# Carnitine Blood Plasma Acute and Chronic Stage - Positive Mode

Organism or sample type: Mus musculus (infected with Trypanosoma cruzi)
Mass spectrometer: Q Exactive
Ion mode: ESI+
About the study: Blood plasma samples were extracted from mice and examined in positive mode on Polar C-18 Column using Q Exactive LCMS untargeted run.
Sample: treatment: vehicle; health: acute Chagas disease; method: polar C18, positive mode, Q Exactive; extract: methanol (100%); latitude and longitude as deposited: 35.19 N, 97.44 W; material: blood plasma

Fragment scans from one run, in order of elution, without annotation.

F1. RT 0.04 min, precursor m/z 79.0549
{79.055, 100; 53.039, 32; 77.039, 9; 51.024, 6; 71.061, 2; 50.016, 2; 74.524, 1}

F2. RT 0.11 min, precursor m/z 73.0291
{55.055, 100; 73.029, 78; 55.019, 6; 53.039, 4; 58.042, 4}

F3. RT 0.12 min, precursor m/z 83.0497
{55.055, 100; 83.050, 41; 53.039, 4}

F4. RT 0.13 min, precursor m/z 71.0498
{71.050, 100; 53.039, 14; 56.050, 3; 53.003, 3}

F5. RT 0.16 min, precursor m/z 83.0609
{55.055, 100; 83.061, 15; 53.039, 5}

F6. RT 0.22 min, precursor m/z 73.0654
{55.935, 100; 71.030, 67; 55.055, 59; 73.065, 23; 56.050, 15; 56.058, 8}

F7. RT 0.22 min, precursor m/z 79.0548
{56.966, 100; 79.055, 23; 67.510, 15; 72.938, 13; 76.516, 12; 74.938, 11; 57.936, 9; 58.505, 8; 77.013, 7; 73.938, 6; 53.039, 6}

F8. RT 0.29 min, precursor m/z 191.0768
{191.077, 100; 173.030, 50; 62.982, 13; 84.081, 6; 122.925, 2; 130.086, 2}

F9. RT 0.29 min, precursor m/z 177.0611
{118.086, 100; 177.061, 67; 159.998, 8; 159.014, 5}

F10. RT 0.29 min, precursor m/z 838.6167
{80.948, 100; 96.922, 58; 112.896, 35; 98.919, 23; 82.945, 22; 191.040, 18; 216.922, 16; 114.893, 14; 206.894, 14; 90.977, 12; 207.014, 8; 196.865, 8; 254.823, 7; 198.862, 7; 256.821, 7; 208.890, 7; 392.795, 7; 191.077, 6; 169.986, 6; 134.019, 5; 218.919, 5; 508.712, 4}

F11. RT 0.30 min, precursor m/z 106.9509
{61.085, 100; 60.081, 98; 84.016, 31; 66.003, 22; 66.094, 21; 62.028, 19}

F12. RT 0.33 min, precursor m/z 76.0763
{58.066, 100; 59.074, 88; 76.076, 47; 58.029, 4}

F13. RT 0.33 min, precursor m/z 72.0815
{55.055, 100; 72.081, 72; 57.058, 28; 56.050, 5; 53.039, 4}

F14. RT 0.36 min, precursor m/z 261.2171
{104.107, 100; 203.015, 45; 82.945, 41; 80.948, 36; 135.003, 29; 164.930, 21; 144.102, 18; 200.975, 17; 62.982, 14; 87.977, 14; 105.004, 8; 158.964, 8; 142.983, 5; 60.082, 4; 118.087, 4; 98.984, 3}

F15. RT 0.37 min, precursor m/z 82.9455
{82.945, 100; 71.030, 6; 55.055, 5; 56.050, 1; 55.019, 1}

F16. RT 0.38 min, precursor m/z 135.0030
{135.003, 100; 107.086, 23; 79.055, 22; 62.982, 22; 107.050, 16; 93.070, 12; 91.055, 7; 73.065, 6}

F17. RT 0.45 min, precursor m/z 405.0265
{236.998, 100; 132.987, 46; 154.969, 38; 258.980, 22; 62.982, 20; 103.013, 9; 289.041, 8; 87.978, 7; 80.948, 7; 112.896, 5}

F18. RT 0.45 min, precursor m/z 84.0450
{84.045, 100; 56.050, 23}

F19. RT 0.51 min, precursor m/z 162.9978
{62.982, 100; 162.998, 33; 104.043, 6; 139.982, 5; 60.081, 5; 103.039, 4; 140.029, 3}

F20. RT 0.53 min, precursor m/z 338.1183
{176.066, 100; 338.118, 16; 248.087, 14; 217.987, 3; 188.066, 3; 218.077, 3}

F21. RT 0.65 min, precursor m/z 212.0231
{189.007, 100; 207.018, 36; 170.996, 30; 142.982, 28; 56.966, 21; 116.966, 13; 193.930, 8; 188.925, 8; 127.007, 6; 170.975, 6; 145.018, 5; 170.914, 4; 113.964, 4; 166.085, 4}

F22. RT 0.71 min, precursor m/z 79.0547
{56.966, 100; 79.055, 48; 63.998, 16; 67.511, 12; 53.039, 11; 76.516, 8; 61.011, 3; 58.505, 3}

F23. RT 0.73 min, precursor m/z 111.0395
{88.005, 100; 97.010, 52; 77.013, 4; 83.061, 4; 106.015, 3; 56.966, 3}

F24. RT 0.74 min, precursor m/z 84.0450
{84.045, 100; 56.050, 21}

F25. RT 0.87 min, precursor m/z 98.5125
{87.005, 100; 56.966, 30; 72.938, 15; 77.999, 14; 96.010, 13; 90.948, 7; 70.066, 5; 71.050, 4}

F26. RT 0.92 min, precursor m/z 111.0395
{88.005, 100; 97.010, 58; 83.061, 4; 56.966, 4; 106.015, 3; 77.013, 3}

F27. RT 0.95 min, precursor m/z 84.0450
{84.045, 100; 56.050, 20}

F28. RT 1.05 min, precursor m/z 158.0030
{125.003, 100; 97.008, 68; 106.992, 64; 78.998, 24; 112.076, 5; 111.969, 4}

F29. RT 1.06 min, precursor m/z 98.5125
{87.005, 100; 56.966, 29; 77.999, 13; 72.938, 12; 96.010, 11; 90.948, 7; 70.066, 4; 71.050, 3}

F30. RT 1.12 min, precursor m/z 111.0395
{88.005, 100; 97.010, 61; 56.966, 4; 77.013, 4; 83.061, 4; 106.015, 4; 78.999, 4; 87.004, 3}
